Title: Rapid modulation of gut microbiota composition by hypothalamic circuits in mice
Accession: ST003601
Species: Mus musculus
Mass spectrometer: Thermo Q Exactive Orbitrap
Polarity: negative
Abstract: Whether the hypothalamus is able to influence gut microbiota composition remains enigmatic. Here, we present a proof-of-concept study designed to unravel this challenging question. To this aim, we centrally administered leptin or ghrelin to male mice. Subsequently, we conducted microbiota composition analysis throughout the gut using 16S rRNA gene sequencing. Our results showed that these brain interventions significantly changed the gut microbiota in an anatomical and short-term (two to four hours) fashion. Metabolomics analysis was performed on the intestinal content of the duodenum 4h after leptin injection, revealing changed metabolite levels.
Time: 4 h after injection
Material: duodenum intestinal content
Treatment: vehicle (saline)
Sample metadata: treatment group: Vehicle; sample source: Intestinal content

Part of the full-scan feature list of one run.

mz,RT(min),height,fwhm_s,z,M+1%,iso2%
168.8372,25.75,1.1e5,80,-,-,-
142.9829,25.75,5.6e4,170,-,-,-
248.8871,25.75,5.5e4,195,-,-,-
159.0675,25.75,4.2e4,61,-,-,-
90.9813,25.80,3.8e5,58,-,-,-
180.9740,25.80,1.9e5,388,-,-,-
197.8905,25.80,1.9e5,192,-,-,-
215.8812,25.80,1.8e5,218,-,-,-
170.8343,25.80,1.6e5,112,-,-,-
145.9510,25.80,7.0e4,141,-,-,-
191.8632,25.80,5.4e4,170,-,-,-
214.9542,25.80,5.4e4,105,-,-,-
219.0149,25.80,5.3e4,151,-,-,-
172.9424,25.80,4.6e4,64,-,-,-
183.0046,25.80,3.8e4,54,-,-,-
242.8994,25.80,3.4e4,42,-,-,-
267.8476,25.80,2.7e4,22,-,-,-
173.0101,25.80,2.6e4,45,-,-,-
195.8559,25.86,8.5e4,99,-,-,-
187.8704,25.86,8.5e4,29,-,-,-
199.8876,25.86,6.8e4,48,-,-,-
161.8769,25.91,6.2e5,240,-,-,-
141.8691,25.91,4.3e5,240,-,-,-
168.8880,25.91,2.5e5,189,-,-,-
143.8662,25.91,2.4e5,250,-,-,-
172.8312,25.91,9.9e4,77,-,-,-
185.0575,25.91,4.7e4,131,-,-,-
199.8506,25.91,4.5e4,109,-,-,-
272.9117,25.91,4.4e4,131,-,-,-
269.0879,25.91,3.9e4,61,-,-,-
255.0097,25.91,3.8e4,22,-,-,-
467.3016,25.91,3.4e4,32,-,-,-
174.8294,25.96,4.3e4,48,-,-,-
254.0151,25.96,4.2e4,38,-,-,-
162.0572,25.96,3.4e4,32,-,-,-
146.9732,26.02,8.3e4,71,-,-,-
453.3049,26.02,6.3e4,250,-,-,-
666.1637,26.02,2.6e4,45,-,-,-
182.9981,26.07,1.5e5,51,-,-,-
187.8541,26.07,7.7e4,35,-,-,-
152.9972,26.07,4.8e4,29,-,-,-
453.2857,26.07,3.9e4,45,-,-,-
129.0329,26.07,3.9e4,32,-,-,-
142.9974,26.07,2.8e4,42,-,-,-
174.0419,26.12,5.2e4,48,-,-,-
310.9317,26.12,5.1e4,163,-,-,-
91.0289,26.18,1.1e5,19,-,-,-
226.0653,26.18,5.8e4,192,-,-,-
148.9812,26.18,4.7e4,77,-,-,-
192.8564,26.18,4.6e4,150,-,-,-
90.9806,26.23,3.3e5,35,-,-,-
182.9977,26.23,1.5e5,29,-,-,-
130.0522,26.23,1.4e5,22,-,-,-
91.0148,26.23,1.4e5,80,-,-,-
187.1096,26.23,1.1e5,35,-,-,-
222.8303,26.23,7.4e4,186,-,-,-
82.9465,26.23,5.6e4,13,-,-,-
173.0577,26.23,4.6e4,48,-,-,-
144.0466,26.23,4.4e4,80,-,-,-
147.9714,26.23,4.2e4,151,-,-,-
213.1252,26.23,3.8e4,35,-,-,-
325.2388,26.23,2.9e4,16,-,-,-
68.9958,26.28,5.2e5,58,-,-,-
82.9724,26.28,3.7e5,337,-,-,-
116.0367,26.28,1.6e5,99,-,-,-
185.0938,26.28,6.2e4,64,-,-,-
192.0345,26.28,3.8e4,55,-,-,-
171.9482,26.28,3.0e4,23,-,-,-
184.8954,26.28,2.9e4,32,-,-,-
240.9111,26.34,7.9e4,186,-,-,-
82.9466,26.34,4.1e4,29,-,-,-
137.0467,26.34,3.4e4,55,-,-,-
365.8322,26.34,3.4e4,26,-,-,-
141.0318,26.39,3.7e4,115,-,-,-
125.9302,26.39,2.8e4,16,-,-,-
88.0046,26.44,5.4e4,64,-,-,-
164.9581,26.44,4.0e4,90,-,-,-
187.8711,26.50,8.6e4,103,-,-,-
130.9935,26.50,5.2e4,128,-,-,-
92.0351,26.50,4.7e4,42,-,-,-
138.8614,26.50,3.6e4,90,-,-,-
226.1201,26.50,3.0e4,23,-,-,-
68.9959,26.55,4.6e5,16,-,-,-
92.0107,26.55,9.3e4,45,-,-,-
91.0276,26.61,4.0e5,48,-,-,-
91.0188,26.61,7.5e4,51,-,-,-
267.8477,26.61,5.9e4,58,-,-,-
238.9321,26.61,5.6e4,109,-,-,-
125.8742,26.61,5.5e4,170,-,-,-
173.0941,26.61,5.5e4,35,-,-,-
182.8976,26.61,5.2e4,189,-,-,-
229.0872,26.61,3.1e4,42,-,-,-
83.0256,26.66,1.6e5,208,-,-,-
453.2859,26.66,3.5e4,39,-,-,-
188.8587,26.66,3.5e4,90,-,-,-
450.2858,26.66,3.3e4,61,-,-,-
246.9272,26.66,3.2e4,23,-,-,-
266.9248,26.66,3.1e4,39,-,-,-
68.9958,26.71,5.3e5,13,-,-,-
182.9827,26.71,2.4e5,64,-,-,-
182.9980,26.71,1.7e5,32,-,-,-
180.9007,26.71,1.6e5,228,-,-,-
228.9826,26.71,1.1e5,55,-,-,-
172.9588,26.71,7.9e4,189,-,-,-
183.0050,26.71,6.9e4,45,-,-,-
188.8623,26.77,3.6e5,250,-,-,-
163.8740,26.77,1.0e5,192,-,-,-
325.8622,26.77,4.8e4,22,-,-,-
139.8738,26.77,2.9e4,23,-,-,-
259.8159,26.82,3.5e5,61,-,-,-
219.8459,26.82,1.4e5,29,-,-,-
144.9246,26.82,1.3e5,29,-,-,-
317.8305,26.82,1.2e5,48,-,-,-
256.8221,26.82,1.2e5,29,-,-,-
265.8507,26.82,1.0e5,39,-,-,-
221.8428,26.82,1.0e5,39,-,-,-
258.8189,26.82,9.1e4,39,-,-,-
126.8823,26.82,8.3e4,259,-,-,-
235.9265,26.82,7.3e4,45,-,-,-
282.8410,26.82,6.6e4,26,-,-,-
335.8910,26.82,6.4e4,35,-,-,-
182.9771,26.82,5.9e4,35,-,-,-
284.8378,26.82,5.3e4,32,-,-,-
207.8376,26.82,4.8e4,112,-,-,-
188.9338,26.82,4.7e4,77,-,-,-
258.9430,26.82,3.0e4,32,-,-,-
90.9814,26.87,4.1e5,35,-,-,-
116.9299,26.87,2.4e5,48,-,-,-
315.8334,26.87,2.0e5,45,-,-,-
253.8266,26.87,7.6e4,51,-,-,-
136.9111,26.87,7.5e4,116,-,-,-
224.8275,26.87,6.3e4,234,-,-,-
220.8736,26.87,6.3e4,192,-,-,-
205.8403,26.87,5.2e4,189,-,-,-
182.9224,26.87,4.7e4,138,-,-,-
172.0989,26.87,4.1e4,87,-,-,-
117.9300,26.87,4.0e4,35,-,-,-
282.9406,26.87,3.3e4,61,-,-,-
159.9731,26.93,8.7e4,58,-,-,-
92.0107,26.93,7.9e4,87,-,-,-
261.8128,26.93,5.0e4,87,-,-,-
214.8751,26.93,4.4e4,26,-,-,-
165.0317,26.93,3.6e4,26,-,-,-
157.9718,26.93,3.0e4,64,-,-,-
91.0276,26.98,3.5e5,45,-,-,-
90.9883,26.98,6.5e4,58,-,-,-
68.9958,27.03,5.7e5,13,-,-,-
182.9975,27.03,1.9e5,70,-,-,-
147.9642,27.03,1.1e5,266,-,-,-
160.0416,27.03,4.2e4,80,-,-,-
269.0880,27.03,2.4e4,16,-,-,-
347.8612,27.09,7.6e4,135,-,-,-
146.9729,27.09,7.3e4,32,-,-,-
183.0053,27.09,6.7e4,16,-,-,-
313.0984,27.09,5.2e4,295,-,-,-
192.8564,27.09,4.9e4,77,-,-,-
157.9773,27.14,1.8e5,224,-,-,-
162.0572,27.14,5.7e4,186,-,-,-
148.9812,27.14,4.9e4,26,-,-,-
191.9296,27.14,4.7e4,38,-,-,-
193.0363,27.14,4.5e4,164,-,-,-
149.9988,27.14,3.8e4,35,-,-,-
146.9609,27.25,8.2e4,87,-,-,-
236.9536,27.25,5.3e4,84,-,-,-
214.9541,27.25,4.1e4,64,-,-,-
173.0576,27.25,2.8e4,35,-,-,-
235.9539,27.30,3.7e5,170,-,-,-
289.9020,27.30,2.1e5,180,-,-,-
182.9809,27.30,1.9e5,80,-,-,-
218.8767,27.30,1.7e5,176,-,-,-
163.8407,27.30,1.6e5,282,-,-,-
374.8799,27.30,1.0e5,135,-,-,-
417.8727,27.30,6.8e4,103,-,-,-
82.9466,27.30,4.7e4,67,-,-,-
400.2790,27.30,4.2e4,61,-,-,-
114.0208,27.30,4.0e4,77,-,-,-
189.8707,27.30,3.9e4,80,-,-,-
160.9165,27.30,3.6e4,35,-,-,-
255.0095,27.30,3.2e4,29,-,-,-
191.0105,27.30,2.7e4,48,-,-,-
186.8649,27.35,1.2e5,234,-,-,-
376.8770,27.35,4.9e4,74,-,-,-
316.9105,27.35,4.7e4,208,-,-,-
299.9310,27.35,3.9e4,135,-,-,-
138.8613,27.35,3.8e4,32,-,-,-
184.8952,27.35,3.7e4,35,-,-,-
486.8753,27.35,3.4e4,16,-,-,-
164.0478,27.35,3.3e4,35,-,-,-
182.9243,27.41,4.2e4,32,-,-,-
450.2855,27.41,4.1e4,35,-,-,-
74.0249,27.41,4.0e4,39,-,-,-
172.9423,27.41,3.5e4,26,-,-,-
336.8160,27.41,3.3e4,58,-,-,-
158.8478,27.46,3.6e5,304,-,-,-
210.9321,27.46,1.1e5,138,-,-,-
432.8386,27.46,4.6e4,51,-,-,-
145.8633,27.46,4.3e4,167,-,-,-
173.0830,27.46,3.0e4,45,-,-,-
146.9731,27.51,9.1e4,151,-,-,-
90.9877,27.51,5.0e4,132,-,-,-
